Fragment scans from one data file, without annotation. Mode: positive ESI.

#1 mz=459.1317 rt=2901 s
Moderate, 10 to 50%: 71.0511, 81.0691, 84.0775, 119.0501, 121.0495, 162.1083, 327.1376, 343.1472, 373.8986, 390.1212, 396.1512, 399.7202, 416.1141, 427.1410, 431.1208
Intense, over 50%: 358.1158, 387.1306, 459.1314

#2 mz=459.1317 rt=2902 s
Moderate, 10 to 50%: 119.0474, 119.0822, 127.0389, 142.9388, 276.0312, 307.0953, 308.9709, 309.1393, 321.1212, 341.0581, 358.1517, 374.1332, 384.1339, 441.2108
Intense, over 50%: 122.0535, 125.0951, 358.1147, 416.1102

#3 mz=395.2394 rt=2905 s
Faint, up to 10%: 121.0631, 236.1981, 241.0538, 248.0321, 250.9916, 279.1547, 291.0461, 291.0785, 294.1490, 332.1060, 349.1393
Moderate, 10 to 50%: 70.0638, 90.0569, 123.1178, 188.0674, 259.1646, 297.2184
Intense, over 50%: 395.2396

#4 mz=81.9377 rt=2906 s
Faint, up to 10%: 53.0376, 81.9347
Moderate, 10 to 50%: 54.0339, 67.0420, 79.0558, 80.0574
Intense, over 50%: 41.0394

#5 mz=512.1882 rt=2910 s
Faint, up to 10%: 97.0645, 117.9558, 143.0276, 197.9153, 198.9242, 203.0683, 273.1101, 295.0802, 318.2434, 332.1389, 351.2274, 365.1834, 414.2998, 438.2908, 460.2755
Moderate, 10 to 50%: 142.9375, 337.1572
Intense, over 50%: 336.1543

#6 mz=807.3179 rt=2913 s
Faint, up to 10%: 83.0847, 107.0877, 136.8683, 145.0916, 164.9208, 256.2093, 436.1040, 535.0099, 543.1511, 613.8411, 649.1606, 683.2408, 760.3693, 798.3852
Moderate, 10 to 50%: 255.2059, 262.8877, 535.0988
Intense, over 50%: 807.3122

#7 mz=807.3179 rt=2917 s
Faint, up to 10%: 86.0946, 101.0695, 185.1317, 248.0586, 282.1524, 295.2043, 536.1049, 586.8019, 617.2425, 677.0234, 727.3576, 799.9020
Moderate, 10 to 50%: 255.2088, 262.8871, 535.1051, 633.3007, 634.8796
Intense, over 50%: 807.3121

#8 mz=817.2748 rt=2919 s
Faint, up to 10%: 425.1517, 669.9525, 745.6414
Moderate, 10 to 50%: 165.1033, 231.0986, 253.0852, 296.2068, 381.0380, 425.2497, 447.0796, 544.1055, 693.6918, 737.3077, 752.2300, 785.3159, 817.2699
Intense, over 50%: 295.2014, 545.0547

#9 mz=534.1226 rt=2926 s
Moderate, 10 to 50%: 64.0145, 140.0687, 163.0999, 215.9013, 225.0765, 255.2053, 261.9058, 299.0616, 358.0872, 358.2771, 411.1232, 429.0775, 442.0887, 448.0895, 470.9036, 488.0934
Intense, over 50%: 295.1968, 447.0858

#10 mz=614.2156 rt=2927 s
Faint, up to 10%: 295.1025, 295.2043, 325.1158, 509.2133, 524.1968, 608.2561
Moderate, 10 to 50%: 213.1057, 241.0968, 297.1220, 299.1423, 301.1125, 315.1325, 329.1099, 438.3157, 534.1818, 582.2385, 597.2245
Intense, over 50%: 596.2006

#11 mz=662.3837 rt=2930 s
Faint, up to 10%: 120.0784, 298.1547, 361.2793, 511.2227, 532.1738, 546.2340, 593.2291, 609.9274, 613.2308
Moderate, 10 to 50%: 157.0801, 205.1043, 340.8514, 444.1523, 468.2427, 631.2366, 636.8022, 662.3924
Intense, over 50%: 156.0756

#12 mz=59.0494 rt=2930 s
Intense, over 50%: 44.0259

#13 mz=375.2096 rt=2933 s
Moderate, 10 to 50%: 43.0553, 71.0485, 81.0699, 171.9399, 175.1488, 207.0964, 210.9140, 241.1253, 253.1518, 298.1595, 299.1390, 331.2210, 343.0988, 357.1515
Intense, over 50%: 46.0651, 115.9577, 135.0786, 375.2080

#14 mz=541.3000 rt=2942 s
Faint, up to 10%: 74.0956, 133.0823, 142.9372, 164.9197, 236.9436, 261.1427, 299.1354, 320.0767, 354.0633, 427.1021, 429.1000, 469.1588, 478.1164, 481.3198
Moderate, 10 to 50%: 162.1107, 195.9185
Intense, over 50%: 365.2646, 541.3066

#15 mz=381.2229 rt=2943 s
Faint, up to 10%: 43.0171, 90.9768, 123.0783, 150.1335, 165.1213, 175.1438, 220.1774, 321.1662, 335.1360, 363.1053, 363.1874, 363.2098
Moderate, 10 to 50%: 142.9353, 163.0515, 209.1171, 257.1848, 381.2172
Intense, over 50%: 219.1726

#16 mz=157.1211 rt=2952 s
Faint, up to 10%: 53.9382, 67.9343, 126.9660
Moderate, 10 to 50%: 59.0496, 69.0423, 71.9590, 79.9468, 83.9302, 83.9645, 84.9380, 97.9355, 98.9279, 129.0675, 141.0715, 142.0752
Intense, over 50%: 51.9409, 52.9480, 96.9370

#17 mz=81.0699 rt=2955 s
Faint, up to 10%: 41.0384, 54.0337, 79.0550, 81.0696
Moderate, 10 to 50%: 53.0395
Intense, over 50%: 62.9636

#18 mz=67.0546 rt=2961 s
Intense, over 50%: 40.0185, 41.0382, 65.0395, 67.0532

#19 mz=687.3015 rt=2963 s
Faint, up to 10%: 129.1013, 430.2907
Moderate, 10 to 50%: 70.0648, 127.0877, 195.0622, 196.0619, 235.0599, 285.1170, 332.1267, 377.2222, 475.2462, 484.1213, 606.7877, 614.9816, 634.9030, 647.1389, 669.2189
Intense, over 50%: 687.2970

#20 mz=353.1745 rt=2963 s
Moderate, 10 to 50%: 43.0550, 58.0723, 67.0542, 72.0816, 73.0768, 81.0311, 91.0526, 95.0865, 135.9196, 151.0719, 185.1310, 189.1217, 207.1716, 209.1147, 293.1688, 295.1441, 307.0502
Intense, over 50%: 353.1705

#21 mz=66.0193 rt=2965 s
Faint, up to 10%: 42.0349, 51.0547
Moderate, 10 to 50%: 49.9449
Intense, over 50%: 51.0192

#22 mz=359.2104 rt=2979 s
Moderate, 10 to 50%: 263.1788
Intense, over 50%: 55.0537, 67.0543, 69.0350, 81.0332, 81.0694, 105.0703, 121.0626, 123.0754, 123.1127, 129.0682, 147.1142, 149.0923, 181.0854, 187.0165, 202.0824, 232.1745, 324.1612

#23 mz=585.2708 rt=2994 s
Faint, up to 10%: 81.0719, 184.0687, 203.1739, 229.0899, 275.0342, 289.2142, 341.0856, 417.2001, 464.2077
Moderate, 10 to 50%: 200.1493, 338.2655, 355.2581, 356.2627, 435.2055, 463.2052, 567.2239
Intense, over 50%: 462.1998, 585.2632

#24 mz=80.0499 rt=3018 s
Moderate, 10 to 50%: 52.0190, 53.0387, 78.0406
Intense, over 50%: 80.0491

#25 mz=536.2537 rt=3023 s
Faint, up to 10%: 64.9752, 149.1250, 301.1186, 415.0269
Moderate, 10 to 50%: 90.0538, 111.0419, 113.9617, 126.0208, 193.9164, 231.1163, 281.0480, 306.8495, 317.0454, 359.2176, 378.2306, 415.2097
Intense, over 50%: 360.2213, 536.2517

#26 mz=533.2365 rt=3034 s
Faint, up to 10%: 123.0774, 158.9044, 209.1177, 273.9636, 412.1899
Moderate, 10 to 50%: 121.0974, 217.0301, 221.1361, 229.1507, 357.1965, 413.1375, 434.1262, 451.1234, 515.1855, 515.2214, 527.6531
Intense, over 50%: 178.0858, 533.2359

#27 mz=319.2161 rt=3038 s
Moderate, 10 to 50%: 43.0180, 180.8648, 217.1183, 279.1468
Intense, over 50%: 67.0550, 69.0719, 81.0661, 83.0091, 87.0073, 95.0833, 109.0999, 121.1016, 147.0823, 153.0910, 157.0647, 189.0912, 193.0470, 194.1149

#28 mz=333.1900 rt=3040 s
Moderate, 10 to 50%: 99.0792, 121.0952, 187.0513, 289.0744
Intense, over 50%: 79.0550, 81.0710, 125.0228, 149.0944, 155.1041, 174.0522, 187.1485, 189.0859, 203.0986, 211.8659, 223.1411, 256.1250, 264.1072, 315.1333

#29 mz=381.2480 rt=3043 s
Intense, over 50%: 91.0526, 119.0855, 123.0400, 127.0241, 133.0994, 135.0779, 139.1100, 149.1318, 161.1284, 177.0882, 187.0766, 191.1393, 209.1104, 222.1290, 264.1868, 265.1399, 275.2121, 281.2122

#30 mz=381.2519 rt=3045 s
Intense, over 50%: 57.0334, 109.1035, 123.0404, 123.1157, 124.9992, 135.1166, 159.1128, 171.1158, 205.1092, 213.1261, 225.0197, 289.1352, 289.1917, 317.1843, 318.7803, 323.0490, 328.2869, 363.1214

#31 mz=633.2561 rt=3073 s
Moderate, 10 to 50%: 76.9312, 87.0791, 129.1015, 141.0905, 238.9368, 255.2278, 266.2000, 299.1390, 300.1410, 301.1126, 319.1283, 330.9886, 379.0472, 404.3155, 457.2278, 508.2456, 615.2527
Intense, over 50%: 633.2560

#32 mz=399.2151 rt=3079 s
Moderate, 10 to 50%: 69.0692, 86.0950, 95.0854, 101.0576, 101.1152, 114.0657, 123.1160, 125.0221, 136.9291, 145.0451, 207.0633, 253.1939, 272.0814, 302.0884, 354.1566, 363.1898, 381.2020
Intense, over 50%: 399.2123

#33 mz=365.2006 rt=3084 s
Moderate, 10 to 50%: 123.0417
Intense, over 50%: 55.0541, 85.0279, 113.0588, 153.0484, 157.0495, 167.0845, 177.1637, 179.1019, 209.1130, 221.9663, 233.0242, 243.1298, 271.1963, 289.8956, 329.1669, 333.1974, 348.1553

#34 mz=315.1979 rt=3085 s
Intense, over 50%: 61.0398, 69.0698, 81.0721, 95.0847, 97.1006, 111.1151, 161.0975, 171.1177, 173.1312, 199.1172, 227.1186, 227.1390, 241.0985, 247.0591, 255.1094, 269.1297, 269.1872, 270.1026

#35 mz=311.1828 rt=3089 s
Moderate, 10 to 50%: 154.9608, 239.9168, 275.0696
Intense, over 50%: 55.0182, 55.0547, 57.0710, 69.0693, 85.0633, 91.0544, 95.0829, 97.1005, 109.1023, 111.0818, 117.9585, 123.0423, 189.1281, 209.1163, 237.1070

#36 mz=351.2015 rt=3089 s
Faint, up to 10%: 86.0953, 121.0999, 131.0846, 133.1029, 151.1108, 167.0325, 175.1111, 177.0894, 207.0964, 221.1771, 235.0931, 275.0905, 333.1991
Moderate, 10 to 50%: 132.0980, 197.0795, 293.0803
Intense, over 50%: 219.1741, 220.1766

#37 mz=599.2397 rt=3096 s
Faint, up to 10%: 86.0948, 195.1345, 204.0861, 207.1362, 297.1181, 301.0747, 319.1547, 319.1850, 320.0877, 367.2041, 389.2614, 423.2039, 432.0342, 540.2252, 567.0878
Moderate, 10 to 50%: 313.1142, 581.2370
Intense, over 50%: 319.0838

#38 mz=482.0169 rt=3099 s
Moderate, 10 to 50%: 43.0533, 123.1129, 179.9437, 213.1257, 217.1217, 253.1471, 377.1907, 419.2371, 446.2903, 448.0437, 450.2535, 452.2814, 464.2903
Intense, over 50%: 113.0229, 125.0179, 177.9503, 402.3210, 409.1333

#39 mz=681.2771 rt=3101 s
Faint, up to 10%: 117.9580, 143.1192, 194.1140, 285.1191, 325.1372, 365.1294, 428.1745, 480.1690, 513.2130, 520.0162, 556.2673, 558.2071
Moderate, 10 to 50%: 300.1386, 303.1696, 317.1838, 389.1683
Intense, over 50%: 299.1380, 429.1653

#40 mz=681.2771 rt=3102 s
Faint, up to 10%: 132.0703, 136.0749, 152.0718, 269.1256, 325.1566, 327.1685, 415.2224, 482.1880, 527.7358, 531.2212, 649.2393
Moderate, 10 to 50%: 266.0988, 300.1440, 389.1689, 412.1526, 681.2709
Intense, over 50%: 299.1371, 429.1632

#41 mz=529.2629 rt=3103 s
Faint, up to 10%: 123.0771, 146.9726, 228.1606, 229.0924, 249.1569, 287.0369, 294.7118, 353.1745, 414.2943, 497.2463, 511.2423, 511.9577
Moderate, 10 to 50%: 99.0443, 325.0942, 339.2700, 395.0694, 529.2595
Intense, over 50%: 353.2284

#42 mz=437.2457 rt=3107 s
Intense, over 50%: 43.0543, 69.0705, 71.0852, 81.0732, 85.0277, 95.0853, 124.1219, 128.0136, 141.0181, 148.1167, 166.1642, 190.1659, 207.1768, 208.1755, 251.1263, 316.7879, 377.2288, 405.4913

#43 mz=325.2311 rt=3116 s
Moderate, 10 to 50%: 98.0969
Intense, over 50%: 71.0494, 83.0842, 97.1001, 99.0780, 123.0801, 133.0623, 135.0795, 153.0533, 153.1245, 159.1127, 163.0735, 169.1020, 181.0598, 243.0667, 260.0904, 276.1951, 279.1739

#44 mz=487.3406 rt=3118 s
Faint, up to 10%: 120.0802, 122.1040, 163.1109, 185.0934, 185.1225, 253.1172, 269.0396, 269.9348, 311.2166, 325.1544, 337.1814, 455.9710
Moderate, 10 to 50%: 43.0179, 74.0944, 217.1579, 242.2006, 294.1394
Intense, over 50%: 487.3394

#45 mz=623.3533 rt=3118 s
Faint, up to 10%: 131.0826, 175.1069, 267.1671, 283.2029, 326.1186, 355.2621, 357.1863, 373.2666, 430.1493, 525.6652, 614.2194
Moderate, 10 to 50%: 84.0798, 194.1164, 428.1581, 430.2918
Intense, over 50%: 325.1152, 447.3199, 448.3062

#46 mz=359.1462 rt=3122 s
Faint, up to 10%: 69.0691, 81.0318, 95.0848, 101.0228, 109.0225, 117.0706, 127.0718, 161.0569, 177.0829, 203.0283, 223.1385, 253.0502, 301.0894
Moderate, 10 to 50%: 201.0531, 211.1279, 286.1423, 359.1440
Intense, over 50%: 74.0955

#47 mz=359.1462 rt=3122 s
Faint, up to 10%: 57.0692, 84.0792, 99.0780, 101.1139, 119.0819, 135.0417, 135.1131, 139.8814, 165.0504, 203.0290, 250.0612, 254.0414, 319.0829
Moderate, 10 to 50%: 201.0515, 211.1263, 286.1397
Intense, over 50%: 74.0956, 359.1451

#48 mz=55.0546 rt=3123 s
Faint, up to 10%: 53.9367, 54.9708, 54.9835
Intense, over 50%: 54.0315, 54.9363, 54.9452

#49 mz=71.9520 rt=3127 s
Faint, up to 10%: 40.0291, 42.7073, 44.0943, 44.3881, 55.0522, 57.1096, 57.5643
Moderate, 10 to 50%: 42.0331, 44.0483, 56.0486, 57.0573
Intense, over 50%: 71.9505

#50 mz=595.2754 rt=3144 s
Faint, up to 10%: 115.0760, 190.1667, 260.9894, 265.0637, 310.9887, 361.1444, 366.1851, 383.2855, 419.1924, 545.1904
Moderate, 10 to 50%: 138.9084, 257.2068, 309.1269, 310.1276, 418.3329, 419.2732, 505.2869
Intense, over 50%: 308.1213

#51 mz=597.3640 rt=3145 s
Faint, up to 10%: 201.0379, 323.1796, 368.3086, 443.1773
Moderate, 10 to 50%: 187.1496, 266.1508, 285.1201, 349.2882, 367.2953, 371.1138, 385.3079, 435.2349, 465.2871, 539.2302, 544.3329, 545.1861, 561.3409
Intense, over 50%: 543.3297

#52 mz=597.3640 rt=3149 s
Moderate, 10 to 50%: 159.0271, 189.1595, 214.2508, 243.0260, 248.9305, 255.2045, 266.1458, 270.9931, 285.1213, 349.2843, 350.2892, 385.3110, 517.2546, 544.3312, 561.3383, 564.9449, 597.3607
Intense, over 50%: 543.3293

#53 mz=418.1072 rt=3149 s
Faint, up to 10%: 67.0543, 81.0690, 100.1137, 120.0105, 129.0517, 147.1149, 165.0348, 179.1016, 201.1116, 203.0143, 294.1496, 320.2200, 333.0908, 377.0804
Moderate, 10 to 50%: 277.0860, 359.0705
Intense, over 50%: 279.1019

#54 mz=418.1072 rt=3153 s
Faint, up to 10%: 67.0555, 84.0806, 93.0688, 139.0343, 147.1157, 169.0841, 274.0952, 280.1042, 285.0648, 314.0822, 320.2515, 333.0887, 341.0528, 359.0677, 409.8162
Moderate, 10 to 50%: 152.9005, 377.0748
Intense, over 50%: 279.1030

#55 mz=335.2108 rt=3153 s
Moderate, 10 to 50%: 43.0180, 93.0715, 127.0328, 131.0840, 153.9693, 215.1750, 287.2329, 299.1026
Intense, over 50%: 55.0546, 95.0853, 119.0487, 119.0857, 137.0603, 141.0140, 145.1405, 183.1131, 186.1374, 285.1015

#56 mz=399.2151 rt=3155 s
Faint, up to 10%: 46.0654, 67.0546, 111.0418, 119.0511, 119.0835, 137.0558, 153.1252, 163.1446, 196.1395, 227.1417, 286.1376, 353.0358
Moderate, 10 to 50%: 100.1110, 101.0591, 109.1018, 232.0903, 381.2022
Intense, over 50%: 399.2115

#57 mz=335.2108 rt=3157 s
Moderate, 10 to 50%: 119.0480, 237.0573
Intense, over 50%: 55.0186, 83.0477, 119.0854, 121.0646, 131.0856, 137.0945, 157.1004, 159.1152, 163.0371, 176.1492, 201.1226, 215.1076, 245.1883, 247.0907, 265.0865, 317.1693

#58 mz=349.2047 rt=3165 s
Intense, over 50%: 41.0394, 55.0528, 79.0533, 93.0688, 95.0857, 109.1000, 149.0935, 153.0520, 175.1061, 193.0650, 198.0933, 205.1183, 227.0430, 263.0848, 278.2174, 313.0484, 331.1772, 332.0937

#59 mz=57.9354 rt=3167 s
Faint, up to 10%: 43.0422, 56.0480
Moderate, 10 to 50%: 42.0345
Intense, over 50%: 57.9350

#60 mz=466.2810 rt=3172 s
Faint, up to 10%: 43.0179, 107.0831, 116.0697, 133.0837, 207.0871, 241.1877, 253.2097, 255.1146, 306.1690, 402.0109, 434.3051, 435.2323, 448.7228
Moderate, 10 to 50%: 135.0777, 235.0989, 267.1588, 291.1469
Intense, over 50%: 223.1319

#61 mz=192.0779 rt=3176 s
Faint, up to 10%: 41.0391, 56.9659, 81.9496, 91.0497, 95.0844, 106.0722, 119.0813, 127.8631, 128.9044, 133.0640, 190.0641
Moderate, 10 to 50%: 105.0692
Intense, over 50%: 165.0686, 192.0789

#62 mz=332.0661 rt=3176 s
Faint, up to 10%: 65.9671, 105.0678, 147.0780, 158.0838, 192.1137, 209.0727, 240.8811, 242.7928, 253.8432, 256.1492, 256.2623, 259.1013
Moderate, 10 to 50%: 42.0348, 258.1276, 260.0376, 270.1163, 286.1888
Intense, over 50%: 137.9855

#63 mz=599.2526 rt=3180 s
Faint, up to 10%: 104.1058, 138.0650, 296.0766, 478.1996, 490.1991, 567.2137
Moderate, 10 to 50%: 140.0823, 142.9350, 287.1037, 297.1186, 299.1381, 316.0934, 331.1413, 564.3094, 581.2299, 590.7324
Intense, over 50%: 313.1183, 599.2480

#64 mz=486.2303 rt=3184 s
Moderate, 10 to 50%: 100.1127, 162.1101, 163.1127, 196.0388, 250.1386, 291.0053, 294.1583, 364.0989, 388.1603, 420.1865, 422.2225, 424.2274, 427.1951, 440.7679, 466.1984, 469.2190, 486.2358
Intense, over 50%: 468.2187

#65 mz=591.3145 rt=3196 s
Faint, up to 10%: 42.0346, 45.0329, 70.0659, 152.0648, 167.1039, 199.0204, 255.1332, 333.2057, 393.1116, 397.2643, 401.8419, 416.2833, 433.6953, 457.2761, 545.1941
Moderate, 10 to 50%: 415.2806, 591.3114
Intense, over 50%: 217.0294

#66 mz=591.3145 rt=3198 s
Faint, up to 10%: 307.1125, 573.3177
Moderate, 10 to 50%: 56.0475, 130.0518, 161.1303, 307.1794, 315.0543, 397.1881, 397.2705, 415.2372, 509.0656, 553.1152, 556.2184, 559.1014, 573.2690, 591.3068
Intense, over 50%: 217.0306, 415.2788

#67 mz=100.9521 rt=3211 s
Faint, up to 10%: 55.0551, 56.0584, 72.0806
Moderate, 10 to 50%: 44.0506, 55.9347
Intense, over 50%: 72.9372

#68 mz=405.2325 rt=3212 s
Moderate, 10 to 50%: 91.0506, 95.0879, 120.0519, 121.0574, 135.0797, 163.1456, 165.0653, 203.0677, 259.1258, 266.1000, 271.1697, 317.1733, 317.2137, 375.2529, 387.2470, 387.2697, 388.1495
Intense, over 50%: 119.0487

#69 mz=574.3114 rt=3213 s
Faint, up to 10%: 146.9794, 205.1239, 347.2490, 381.1973, 391.2387, 399.2382, 437.3062, 441.0695, 515.3654, 528.1053
Moderate, 10 to 50%: 184.0671, 249.1651, 318.1043, 398.2411, 399.2134
Intense, over 50%: 104.1074, 515.2358, 574.3101

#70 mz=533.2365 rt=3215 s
Moderate, 10 to 50%: 79.0525, 119.0837, 124.0472, 132.0993, 137.0961, 169.0494, 225.0115, 243.0226, 298.1256, 339.2360, 345.2328, 424.9850, 427.1590, 516.2331, 523.6852, 533.2367
Intense, over 50%: 199.0195, 357.2012

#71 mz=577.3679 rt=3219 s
Faint, up to 10%: 70.0642, 97.0654, 99.9872, 311.0889, 319.1582, 356.2250, 401.2921, 444.1336, 445.1919, 483.7714, 532.8456, 559.2837, 577.3629
Moderate, 10 to 50%: 84.0797, 338.3033, 402.3406, 541.3065
Intense, over 50%: 401.3356

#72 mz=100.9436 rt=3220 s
Faint, up to 10%: 55.0547, 72.0809
Moderate, 10 to 50%: 44.0503, 55.9344
Intense, over 50%: 72.9373

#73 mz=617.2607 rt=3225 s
Faint, up to 10%: 46.0666, 105.1093, 119.0839, 160.0735, 182.0779, 211.0958, 379.1773, 405.0162, 423.2662, 427.1465, 428.1456, 557.3444
Moderate, 10 to 50%: 124.9981, 301.1154, 416.1522, 599.2411, 617.2584
Intense, over 50%: 299.1368

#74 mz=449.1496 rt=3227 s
Faint, up to 10%: 57.0692, 85.0657, 130.0857, 162.1332, 167.9893, 229.1544, 262.1157, 262.1749, 351.1645, 353.2410, 394.0815, 405.2853, 409.2343, 431.0862, 445.7157
Moderate, 10 to 50%: 338.0208
Intense, over 50%: 337.0218, 393.0834

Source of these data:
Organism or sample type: Homo sapiens
Acquired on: 6545 Q-TOF LC/MS
Data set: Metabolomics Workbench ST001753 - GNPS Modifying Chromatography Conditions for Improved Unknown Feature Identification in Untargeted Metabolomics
